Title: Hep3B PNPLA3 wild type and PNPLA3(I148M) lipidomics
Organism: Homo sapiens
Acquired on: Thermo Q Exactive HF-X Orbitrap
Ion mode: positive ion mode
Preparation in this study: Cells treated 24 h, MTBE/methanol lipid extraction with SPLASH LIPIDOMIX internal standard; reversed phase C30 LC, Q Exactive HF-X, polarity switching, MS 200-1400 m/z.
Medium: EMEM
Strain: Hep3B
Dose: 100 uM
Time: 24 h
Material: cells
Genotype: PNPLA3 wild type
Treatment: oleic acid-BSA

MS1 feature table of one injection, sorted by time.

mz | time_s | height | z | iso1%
690.5419 | 629 | 1.7e6 | - | -
745.6549 | 629 | 1.5e6 | - | -
884.6070 | 629 | 1.1e6 | - | -
692.5779 | 629 | 8.7e5 | - | -
844.6149 | 629 | 7.8e5 | - | -
716.5675 | 629 | 7.6e5 | - | -
816.5499 | 629 | 7.2e5 | - | -
698.5558 | 629 | 6.7e5 | - | -
589.5190 | 629 | 6.0e5 | - | -
743.6767 | 629 | 5.9e5 | - | -
887.5627 | 630 | 3.8e6 | 1 | 52
750.5651 | 630 | 2.8e6 | 1 | 47
1557.1082 | 630 | 1.9e6 | - | -
882.6007 | 630 | 1.4e6 | - | -
928.5908 | 630 | 1.4e6 | 1 | 56
820.6020 | 630 | 1.2e6 | - | -
647.6450 | 630 | 1.1e6 | - | -
1555.0942 | 630 | 1.1e6 | 1 | 84
1679.1291 | 630 | 1.0e6 | 1 | 81
858.5986 | 630 | 9.8e5 | - | -
909.5434 | 630 | 8.3e5 | - | -
786.0937 | 630 | 7.2e5 | - | -
1527.0638 | 630 | 5.6e5 | - | -
1519.0949 | 631 | 1.6e6 | - | -
1582.1130 | 631 | 1.2e6 | 1 | 44
734.5675 | 631 | 1.1e6 | - | -
1493.0793 | 631 | 9.4e5 | - | -
1505.0773 | 631 | 9.4e5 | 1 | 116
1559.1117 | 631 | 9.1e5 | - | -
651.5351 | 631 | 7.2e5 | 1 | 62
603.5340 | 632 | 6.0e6 | 1 | 36
813.4969 | 632 | 2.1e6 | 1 | 47
1531.0939 | 632 | 1.6e6 | 1 | 97
835.5876 | 632 | 1.0e6 | - | -
868.6064 | 632 | 9.2e5 | 1 | 79
848.5996 | 632 | 8.1e5 | - | -
709.6906 | 632 | 6.7e5 | - | -
798.5319 | 633 | 6.3e6 | 1 | 30
1550.0885 | 633 | 2.3e6 | 1 | 96
214.3852 | 633 | 1.8e6 | - | -
1572.0782 | 633 | 1.7e6 | 1 | 101
265.2525 | 633 | 1.5e6 | - | -
739.5269 | 633 | 1.3e6 | - | -
1500.0952 | 634 | 3.1e6 | 1 | 77
337.4698 | 634 | 9.8e5 | - | -
691.5455 | 634 | 8.3e5 | - | -
786.5279 | 635 | 6.0e6 | 1 | 62
890.5745 | 635 | 3.4e6 | 1 | 60
873.5495 | 635 | 1.4e6 | - | -
1516.0622 | 635 | 9.0e5 | - | -
799.1359 | 635 | 7.7e5 | - | -
247.2417 | 635 | 5.7e5 | - | -
613.5193 | 636 | 3.3e6 | 1 | 37
391.7772 | 636 | 8.4e5 | - | -
704.6502 | 636 | 4.8e6 | - | -
703.6671 | 636 | 3.8e6 | 1 | 40
703.4199 | 636 | 2.0e6 | - | -
1434.1100 | 636 | 1.3e6 | - | -
1483.1195 | 636 | 8.0e5 | - | -
741.5273 | 637 | 5.9e6 | 1 | 28
686.5698 | 637 | 1.9e6 | - | -
711.0888 | 637 | 1.1e6 | - | -
1444.1025 | 637 | 6.9e5 | - | -
599.5030 | 637 | 6.9e5 | - | -
709.0586 | 638 | 7.8e6 | - | -
698.1528 | 638 | 7.7e6 | - | -
710.0741 | 638 | 3.5e6 | - | -
699.1442 | 638 | 3.4e6 | - | -
1428.1234 | 638 | 3.3e6 | 1 | 113
703.2152 | 638 | 1.9e6 | 2 | 96
1485.1349 | 638 | 1.3e6 | - | -
1459.1205 | 638 | 1.2e6 | 1 | 111
1066.8538 | 638 | 1.1e6 | - | -
728.5669 | 638 | 9.0e5 | - | -
700.1380 | 638 | 8.7e5 | - | -
747.6062 | 638 | 6.4e5 | - | -
723.0482 | 639 | 1.9e6 | - | -
790.5394 | 639 | 1.1e6 | - | -
703.9158 | 640 | 2.4e6 | 1 | 40
1467.1014 | 640 | 1.6e6 | 1 | 84
1076.8408 | 640 | 1.4e6 | 2 | 114
1065.8476 | 640 | 9.6e5 | - | -
1445.1261 | 641 | 6.3e6 | 1 | 63
810.5284 | 641 | 6.2e6 | 1 | 69
569.5416 | 641 | 4.0e6 | - | -
703.6882 | 641 | 2.7e6 | - | -
703.4404 | 641 | 2.0e6 | - | -
748.5110 | 641 | 1.4e6 | - | -
1433.1041 | 641 | 1.3e6 | - | -
227.0702 | 641 | 1.1e6 | - | -
1074.3350 | 641 | 9.6e5 | - | -
685.5675 | 642 | 3.7e6 | - | -
376.3952 | 642 | 3.3e6 | - | -
563.5039 | 642 | 3.1e6 | - | -
722.5470 | 642 | 2.0e6 | - | -
709.5822 | 642 | 1.3e6 | - | -
793.5426 | 642 | 9.1e5 | - | -
1509.1364 | 643 | 8.2e6 | 1 | 84
536.5040 | 643 | 7.5e6 | 1 | 44
667.6139 | 643 | 5.6e6 | 1 | 48
661.5285 | 643 | 4.0e6 | 1 | 36
683.6088 | 643 | 1.6e6 | - | -
702.5069 | 643 | 1.5e6 | - | -
699.6040 | 643 | 1.0e6 | - | -
702.6519 | 643 | 3.8e6 | - | -
778.5355 | 643 | 3.0e6 | 1 | 53
729.6610 | 643 | 2.2e6 | - | -
908.6169 | 643 | 1.9e6 | 1 | 60
850.6061 | 643 | 1.7e6 | 1 | 60
836.5441 | 643 | 1.7e6 | - | -
365.3048 | 643 | 1.5e6 | - | -
1550.1168 | 643 | 1.1e6 | - | -
665.6556 | 644 | 6.5e6 | 1 | 45
776.5826 | 644 | 3.9e6 | 1 | 42
558.4851 | 644 | 2.9e6 | - | -
804.5511 | 644 | 2.7e6 | - | -
820.5865 | 644 | 2.4e6 | - | -
745.6556 | 644 | 2.1e6 | - | -
201.6385 | 644 | 1.1e6 | - | -
1581.1040 | 644 | 8.9e5 | - | -
799.9177 | 645 | 3.7e6 | - | -
813.3014 | 645 | 3.2e6 | - | -
844.5254 | 645 | 3.0e6 | 1 | 65
1638.1440 | 645 | 2.4e6 | 1 | 90
274.2737 | 645 | 1.8e6 | - | -
814.3177 | 645 | 1.8e6 | - | -
800.9087 | 645 | 1.7e6 | - | -
1588.1290 | 645 | 1.3e6 | 1 | 81
1562.1092 | 645 | 1.2e6 | - | -
718.6441 | 645 | 9.3e5 | - | -
684.6113 | 645 | 8.9e5 | - | -
201.8896 | 645 | 8.8e5 | - | -
1409.1036 | 646 | 4.6e6 | 1 | 102
214.3853 | 646 | 2.1e6 | - | -
201.6437 | 646 | 9.8e5 | - | -
1463.0888 | 647 | 1.2e6 | - | -
739.6889 | 647 | 1.0e6 | - | -
657.5921 | 647 | 9.7e5 | - | -
760.6283 | 648 | 5.7e6 | 1 | 57
798.5293 | 648 | 2.6e6 | - | -
818.5909 | 648 | 2.6e6 | 1 | 47
737.6400 | 649 | 6.8e6 | - | -
706.2010 | 649 | 1.5e6 | - | -
805.5559 | 649 | 1.3e6 | - | -
744.4957 | 650 | 5.5e6 | 1 | 50
707.5993 | 650 | 3.8e6 | - | -
858.5989 | 650 | 2.5e6 | - | -
712.5456 | 650 | 1.8e6 | 1 | 60
706.8768 | 650 | 1.8e6 | - | -
1444.1782 | 650 | 1.4e6 | 1 | 104
723.5999 | 650 | 1.1e6 | - | -
722.5532 | 651 | 4.4e6 | 1 | 47
701.0846 | 652 | 5.0e6 | - | -
712.0549 | 652 | 4.9e6 | - | -
706.4444 | 652 | 2.7e6 | - | -
713.0718 | 652 | 2.4e6 | - | -
702.0738 | 652 | 2.1e6 | - | -
870.5409 | 652 | 1.0e6 | - | -
839.6482 | 652 | 1.6e6 | - | -
859.6033 | 652 | 1.3e6 | - | -
665.5998 | 652 | 1.2e6 | - | -
855.5705 | 653 | 5.1e6 | 1 | 29
1570.0846 | 653 | 2.0e6 | 1 | 110
1488.0978 | 653 | 1.9e6 | - | -
836.5972 | 653 | 1.6e6 | - | -
1564.1316 | 654 | 4.1e6 | 1 | 98
770.5074 | 654 | 3.0e6 | 1 | 43
1596.0993 | 654 | 2.7e6 | 1 | 117
751.5734 | 654 | 1.5e6 | - | -
644.4939 | 654 | 8.7e5 | - | -
786.5022 | 655 | 5.0e6 | 1 | 48
706.5940 | 655 | 4.5e6 | - | -
1435.1203 | 655 | 1.6e6 | - | -
758.3847 | 655 | 1.5e6 | - | -
770.7349 | 655 | 1.4e6 | - | -
682.5605 | 656 | 8.1e6 | 1 | 59
520.5091 | 656 | 4.7e6 | - | -
795.5743 | 656 | 3.5e6 | - | -
1518.0498 | 656 | 1.6e6 | - | -
570.5482 | 656 | 1.3e6 | - | -
482.4053 | 656 | 8.9e5 | - | -
1905.3465 | 659 | 1.3e6 | - | -
1544.0647 | 659 | 1.2e6 | - | -
664.4917 | 659 | 3.2e6 | - | -
732.9242 | 659 | 2.7e6 | - | -
797.0737 | 659 | 1.9e6 | - | -
1622.1131 | 659 | 1.5e6 | 1 | 89
739.5951 | 659 | 1.3e6 | - | -
784.0852 | 659 | 1.3e6 | - | -
812.5178 | 660 | 5.4e6 | - | -
1476.0925 | 660 | 1.5e6 | - | -
1546.0819 | 660 | 1.5e6 | - | -
904.5899 | 661 | 3.3e6 | - | -
627.5341 | 661 | 2.6e6 | - | -
732.7175 | 662 | 2.4e6 | - | -
1917.8563 | 662 | 1.6e6 | - | -
651.5336 | 664 | 8.2e6 | - | -
1548.1006 | 664 | 8.0e6 | 1 | 114
726.7940 | 664 | 6.4e6 | - | -
738.3813 | 664 | 6.0e6 | - | -
